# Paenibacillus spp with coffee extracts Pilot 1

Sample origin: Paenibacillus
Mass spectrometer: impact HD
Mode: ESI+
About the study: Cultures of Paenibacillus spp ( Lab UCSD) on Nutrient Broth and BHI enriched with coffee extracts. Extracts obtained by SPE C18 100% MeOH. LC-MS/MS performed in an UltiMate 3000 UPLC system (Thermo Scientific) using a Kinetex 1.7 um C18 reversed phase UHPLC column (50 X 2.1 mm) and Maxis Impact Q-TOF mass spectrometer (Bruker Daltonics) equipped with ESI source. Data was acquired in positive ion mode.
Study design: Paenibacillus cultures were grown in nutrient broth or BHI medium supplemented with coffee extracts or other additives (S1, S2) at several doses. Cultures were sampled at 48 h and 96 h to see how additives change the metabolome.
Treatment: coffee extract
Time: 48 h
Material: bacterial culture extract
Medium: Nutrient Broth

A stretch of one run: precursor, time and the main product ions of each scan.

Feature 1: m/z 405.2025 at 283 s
ProductMz:
84.0498, 86.0654, 110.0450, 120.0541, 303.1513, 312.1561, 331.6658, 332.1661, 403.2190, 405.2043
abundance:
13, 15, 13, 100, 15, 23, 31, 19, 12, 20

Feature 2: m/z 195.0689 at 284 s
ProductMz:
83.0291, 109.0115, 110.0437, 123.0167, 138.0417, 139.0437, 195.0683
abundance:
8, 4, 27, 16, 100, 4, 25

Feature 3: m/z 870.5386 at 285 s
ProductMz:
86.0657, 155.0593, 297.2069, 320.1497, 321.1535, 325.2020, 326.2054, 438.2913, 439.2940, 551.3787
abundance:
25, 14, 14, 82, 16, 100, 17, 83, 20, 14

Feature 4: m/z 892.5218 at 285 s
ProductMz:
182.0974, 295.1899, 320.1498, 325.2047, 465.3403, 477.3032, 745.4501, 746.4534, 747.4569, 892.5204
abundance:
1, 1, 2, 1, 1, 1, 13, 4, 1, 100

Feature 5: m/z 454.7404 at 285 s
ProductMz:
120.0543, 329.6888, 352.6898, 353.1924, 358.1982, 358.7006, 381.2020, 381.7027, 382.2049, 454.7401
abundance:
61, 9, 65, 29, 11, 8, 100, 52, 11, 17

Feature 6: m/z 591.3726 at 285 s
ProductMz:
195.0681, 252.1088, 365.1960, 381.2001, 381.7005, 432.2782, 454.7361, 478.2847, 479.2879, 591.3710
abundance:
5, 5, 32, 6, 6, 11, 6, 70, 26, 100

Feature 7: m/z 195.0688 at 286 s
ProductMz:
69.0115, 83.0290, 109.0120, 110.0440, 123.0168, 138.0417, 139.0451, 195.0685
abundance:
2, 9, 5, 27, 15, 100, 4, 24

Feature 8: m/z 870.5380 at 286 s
ProductMz:
86.0656, 155.0586, 297.2056, 320.1501, 321.1530, 325.2024, 326.2056, 438.2907, 439.2938, 551.3784
abundance:
28, 19, 13, 87, 15, 100, 18, 88, 22, 12

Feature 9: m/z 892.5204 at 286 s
ProductMz:
86.0657, 320.1493, 325.2044, 438.2922, 439.2959, 545.3640, 745.4495, 746.4537, 747.4510, 892.5203
abundance:
1, 1, 1, 1, 1, 1, 13, 5, 2, 100

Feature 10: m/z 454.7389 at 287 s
ProductMz:
120.0541, 329.6876, 332.1827, 352.6903, 353.1917, 358.1974, 381.2015, 381.7028, 382.2042, 454.7390
abundance:
71, 9, 13, 69, 35, 17, 100, 51, 11, 21

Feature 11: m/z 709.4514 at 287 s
ProductMz:
127.0974, 155.0952, 245.1700, 366.2311, 367.2348, 368.2336, 394.2267, 395.2293, 465.2661, 466.2673
abundance:
5, 7, 3, 100, 20, 4, 32, 6, 32, 11

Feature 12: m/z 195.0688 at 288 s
ProductMz:
69.0115, 83.0290, 109.0119, 110.0436, 111.0281, 123.0166, 138.0418, 139.0447, 195.0683
abundance:
3, 8, 4, 30, 2, 19, 100, 5, 25

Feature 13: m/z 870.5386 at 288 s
ProductMz:
86.0655, 155.0587, 297.2059, 320.1499, 321.1523, 325.2019, 326.2045, 438.2908, 439.2942, 551.3757
abundance:
26, 14, 13, 85, 17, 100, 13, 78, 19, 10

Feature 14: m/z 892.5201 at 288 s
ProductMz:
235.1266, 320.1510, 348.2174, 461.3067, 545.3663, 573.3600, 745.4492, 746.4539, 747.4574, 892.5187
abundance:
1, 2, 1, 1, 1, 1, 15, 4, 1, 100

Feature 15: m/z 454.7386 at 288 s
ProductMz:
70.0318, 120.0549, 195.0697, 329.6858, 352.6906, 353.1927, 381.2013, 381.7036, 382.2009, 454.7378
abundance:
12, 67, 15, 13, 57, 29, 100, 43, 13, 14

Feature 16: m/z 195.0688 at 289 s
ProductMz:
83.0293, 109.0113, 110.0436, 123.0166, 138.0419, 139.0447, 195.0685
abundance:
8, 5, 28, 17, 100, 3, 23

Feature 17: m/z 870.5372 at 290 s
ProductMz:
86.0659, 155.0592, 297.2053, 320.1493, 321.1524, 325.2018, 326.2038, 433.2383, 438.2908, 439.2940
abundance:
24, 21, 10, 82, 12, 100, 21, 13, 75, 26

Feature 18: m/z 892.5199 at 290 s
ProductMz:
155.0599, 235.1277, 320.1493, 321.1552, 348.2196, 349.2122, 461.3082, 462.3066, 745.4476, 892.5193
abundance:
8, 40, 41, 9, 35, 10, 24, 14, 15, 100

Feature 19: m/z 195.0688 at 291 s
ProductMz:
69.0110, 83.0289, 109.0120, 110.0436, 123.0167, 138.0419, 139.0441, 195.0685
abundance:
2, 7, 4, 25, 14, 100, 4, 23

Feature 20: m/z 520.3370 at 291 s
ProductMz:
86.0661, 104.0786, 124.9738, 184.0535, 185.0566, 195.0701, 258.0931, 337.2670, 502.3238, 520.3318
abundance:
9, 19, 7, 100, 11, 3, 4, 2, 4, 8

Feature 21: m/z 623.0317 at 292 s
ProductMz:
331.9447, 393.9636, 413.9699, 415.9661, 455.9827, 475.9897, 477.9849, 540.0036, 558.0146, 623.0316
abundance:
12, 25, 16, 14, 19, 22, 41, 100, 31, 74

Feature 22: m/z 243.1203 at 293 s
ProductMz:
98.0298, 98.9461, 99.9479, 102.9408, 110.0434, 116.9593, 120.0554, 134.9720, 152.9843, 154.0483
abundance:
5, 100, 4, 6, 4, 42, 21, 25, 9, 15

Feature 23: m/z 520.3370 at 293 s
ProductMz:
104.0786, 110.0426, 120.0545, 124.9732, 184.0537, 185.0534, 195.0681, 329.1870, 337.2671, 520.3358
abundance:
31, 11, 7, 10, 100, 6, 8, 6, 6, 7

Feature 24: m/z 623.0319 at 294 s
ProductMz:
331.9441, 393.9643, 413.9698, 415.9662, 455.9835, 475.9892, 477.9857, 540.0038, 558.0157, 623.0308
abundance:
13, 26, 17, 14, 21, 26, 39, 100, 32, 70

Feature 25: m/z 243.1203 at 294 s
ProductMz:
98.9460, 102.9396, 116.9594, 120.0538, 124.0619, 134.9706, 152.9813, 154.0512, 158.9766, 243.1208
abundance:
100, 4, 31, 12, 6, 22, 6, 12, 4, 4

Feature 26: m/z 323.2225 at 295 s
ProductMz:
84.0498, 104.9653, 120.0549, 137.0486, 167.0939, 194.1209, 196.0662, 209.1472, 210.1512, 323.2209
abundance:
6, 4, 4, 4, 4, 14, 3, 100, 21, 33

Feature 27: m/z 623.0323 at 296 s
ProductMz:
331.9442, 393.9639, 413.9709, 415.9672, 455.9829, 475.9898, 477.9854, 540.0037, 558.0146, 623.0314
abundance:
15, 27, 16, 15, 21, 26, 41, 100, 32, 77

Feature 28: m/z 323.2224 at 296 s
ProductMz:
84.0512, 98.9476, 110.0432, 137.0488, 155.0607, 194.1223, 209.1470, 210.1519, 277.2115, 323.2206
abundance:
4, 6, 9, 5, 6, 8, 100, 15, 5, 47

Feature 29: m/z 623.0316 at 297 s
ProductMz:
331.9431, 393.9639, 413.9710, 415.9661, 455.9829, 475.9897, 477.9849, 540.0036, 558.0145, 623.0319
abundance:
13, 25, 16, 14, 22, 22, 40, 100, 34, 78

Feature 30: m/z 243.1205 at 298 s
ProductMz:
70.0326, 84.0492, 98.0306, 98.9463, 102.9397, 116.9597, 120.0534, 124.0620, 134.9706, 154.0522
abundance:
5, 5, 6, 100, 5, 50, 20, 10, 17, 20

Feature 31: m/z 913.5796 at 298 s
ProductMz:
182.0976, 195.0683, 253.1767, 437.2661, 478.3084, 499.2833, 533.2101, 800.4822, 801.4973, 913.5791
abundance:
2, 2, 2, 1, 2, 1, 1, 6, 3, 100

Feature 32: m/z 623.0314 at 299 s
ProductMz:
331.9446, 393.9632, 413.9709, 415.9678, 455.9838, 475.9888, 477.9861, 540.0039, 558.0153, 623.0317
abundance:
15, 28, 15, 16, 22, 24, 42, 100, 36, 78

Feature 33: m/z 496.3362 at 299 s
ProductMz:
86.0646, 104.0782, 120.0537, 124.9734, 184.0533, 185.0556, 195.0672, 313.2606, 478.3272, 496.3354
abundance:
8, 26, 3, 12, 100, 8, 5, 5, 3, 6

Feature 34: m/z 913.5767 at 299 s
ProductMz:
195.0692, 439.2782, 478.2973, 687.4097, 754.4746, 782.4764, 800.4923, 801.4956, 802.4940, 913.5771
abundance:
2, 1, 1, 2, 2, 1, 5, 3, 1, 100

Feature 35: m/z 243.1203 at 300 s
ProductMz:
70.0308, 98.9463, 105.0408, 110.0450, 116.9591, 120.0534, 124.0607, 134.9705, 152.9835, 154.0504
abundance:
6, 100, 4, 5, 50, 14, 13, 12, 7, 9

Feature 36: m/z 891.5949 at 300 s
ProductMz:
154.1001, 182.0979, 295.1902, 296.1937, 394.2650, 477.3030, 478.3030, 576.3743, 577.3779, 647.4128
abundance:
18, 82, 100, 15, 25, 96, 29, 32, 16, 15

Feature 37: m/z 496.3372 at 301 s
ProductMz:
86.0656, 104.0788, 124.9738, 129.0752, 155.0579, 184.0533, 185.0564, 195.0687, 313.2667, 496.3346
abundance:
9, 14, 11, 3, 2, 100, 7, 4, 6, 6

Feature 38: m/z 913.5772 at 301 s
ProductMz:
155.0531, 175.0108, 195.0706, 394.2613, 477.3029, 754.4995, 782.4722, 800.4933, 801.4945, 913.5763
abundance:
1, 1, 1, 1, 1, 1, 1, 8, 2, 100

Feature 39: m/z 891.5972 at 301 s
ProductMz:
154.1003, 182.0972, 183.1012, 295.1891, 394.2622, 477.3027, 478.3046, 576.3763, 577.3748, 647.4148
abundance:
14, 82, 16, 77, 26, 100, 20, 50, 18, 25

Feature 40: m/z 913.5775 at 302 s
ProductMz:
155.0587, 215.1227, 320.1507, 366.2610, 499.2860, 754.4790, 800.4934, 801.5011, 802.4869, 913.5773
abundance:
2, 1, 2, 1, 2, 3, 8, 5, 2, 100

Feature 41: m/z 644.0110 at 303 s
ProductMz:
120.0526, 128.9266, 155.0618, 159.0699, 183.1281, 195.0704, 211.1286, 371.1599, 641.2035, 642.2048
abundance:
4, 4, 4, 5, 4, 13, 5, 4, 100, 28

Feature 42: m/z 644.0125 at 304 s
ProductMz:
84.0140, 86.0657, 120.0582, 155.0577, 183.0915, 195.0643, 201.1043, 308.1204, 641.2019, 642.2064
abundance:
7, 9, 7, 7, 6, 11, 8, 6, 100, 55

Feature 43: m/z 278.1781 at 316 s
ProductMz:
91.0233, 105.0416, 121.0024, 149.0000, 150.0056, 167.0111, 191.0670, 193.0781, 218.0933, 233.1173
abundance:
8, 14, 10, 100, 10, 8, 11, 7, 11, 7

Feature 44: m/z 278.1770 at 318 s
ProductMz:
105.0407, 117.0443, 121.0043, 148.9999, 150.0040, 155.0626, 191.0653, 203.0690, 218.0917, 233.1160
abundance:
8, 9, 12, 100, 10, 8, 17, 8, 8, 8

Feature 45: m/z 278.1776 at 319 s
ProductMz:
91.0235, 105.0412, 117.0436, 120.0556, 148.9997, 155.0621, 178.0561, 191.0662, 203.0640, 233.1177
abundance:
7, 7, 12, 9, 100, 9, 9, 16, 9, 9

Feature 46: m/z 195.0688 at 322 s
ProductMz:
83.0290, 98.0305, 109.0118, 110.0435, 123.0168, 138.0418, 139.0448, 195.0690
abundance:
8, 2, 5, 26, 16, 100, 4, 23

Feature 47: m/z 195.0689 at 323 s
ProductMz:
69.0108, 83.0291, 109.0126, 110.0437, 123.0169, 138.0419, 139.0447, 195.0689
abundance:
3, 9, 5, 25, 18, 100, 4, 24

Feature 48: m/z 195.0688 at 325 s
ProductMz:
69.0106, 83.0289, 109.0121, 110.0437, 123.0161, 138.0417, 139.0449, 195.0688
abundance:
2, 7, 6, 23, 20, 100, 5, 26

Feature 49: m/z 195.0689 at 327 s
ProductMz:
83.0294, 109.0117, 110.0437, 123.0164, 138.0417, 139.0450, 195.0687
abundance:
10, 4, 27, 20, 100, 4, 30

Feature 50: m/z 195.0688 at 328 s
ProductMz:
69.0110, 83.0293, 109.0119, 110.0438, 123.0166, 138.0419, 139.0458, 195.0687
abundance:
2, 7, 5, 26, 15, 100, 3, 25

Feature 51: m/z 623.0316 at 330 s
ProductMz:
331.9445, 393.9641, 413.9710, 415.9664, 455.9832, 475.9911, 477.9860, 540.0041, 558.0151, 623.0312
abundance:
13, 24, 17, 15, 22, 23, 38, 100, 34, 85

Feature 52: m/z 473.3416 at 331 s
ProductMz:
86.0676, 104.9639, 251.0374, 307.0975, 363.1647, 473.3408
abundance:
3, 7, 5, 11, 5, 100

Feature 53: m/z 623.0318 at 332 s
ProductMz:
331.9439, 393.9633, 413.9695, 415.9673, 455.9831, 475.9894, 477.9848, 540.0035, 558.0159, 623.0318
abundance:
15, 28, 18, 15, 22, 28, 41, 100, 34, 80

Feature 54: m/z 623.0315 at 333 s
ProductMz:
331.9433, 393.9636, 413.9705, 415.9664, 455.9823, 475.9902, 477.9859, 540.0041, 558.0161, 623.0312
abundance:
14, 27, 17, 13, 25, 23, 38, 100, 33, 74

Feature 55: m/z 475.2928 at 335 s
ProductMz:
104.9662, 147.0939, 251.0326, 252.0371, 307.0974, 308.1036, 363.1640, 364.1687, 365.1770, 473.3419
abundance:
5, 5, 100, 15, 62, 11, 55, 14, 5, 9

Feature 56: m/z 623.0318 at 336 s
ProductMz:
331.9448, 393.9639, 413.9703, 415.9666, 455.9822, 475.9901, 477.9857, 540.0036, 558.0148, 623.0310
abundance:
12, 26, 15, 14, 22, 25, 42, 100, 34, 75

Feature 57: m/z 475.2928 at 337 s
ProductMz:
128.9272, 172.9574, 250.9925, 251.0321, 252.0387, 307.0981, 308.1003, 363.1617, 364.1658, 419.2249
abundance:
3, 3, 3, 100, 12, 83, 18, 57, 15, 7

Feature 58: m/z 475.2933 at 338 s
ProductMz:
147.0928, 172.9581, 251.0317, 252.0356, 269.0445, 307.0985, 308.1009, 363.1630, 364.1675, 365.1705
abundance:
2, 4, 100, 17, 3, 75, 12, 49, 15, 2

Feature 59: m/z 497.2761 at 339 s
ProductMz:
195.0677, 309.1135, 385.1470, 441.2095, 442.2126, 497.2748
abundance:
4, 3, 4, 58, 10, 100

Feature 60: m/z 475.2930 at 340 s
ProductMz:
147.0940, 251.0327, 252.0358, 253.0400, 269.0427, 307.0976, 308.1020, 363.1628, 364.1664, 419.2277
abundance:
2, 100, 16, 2, 3, 64, 16, 46, 14, 3
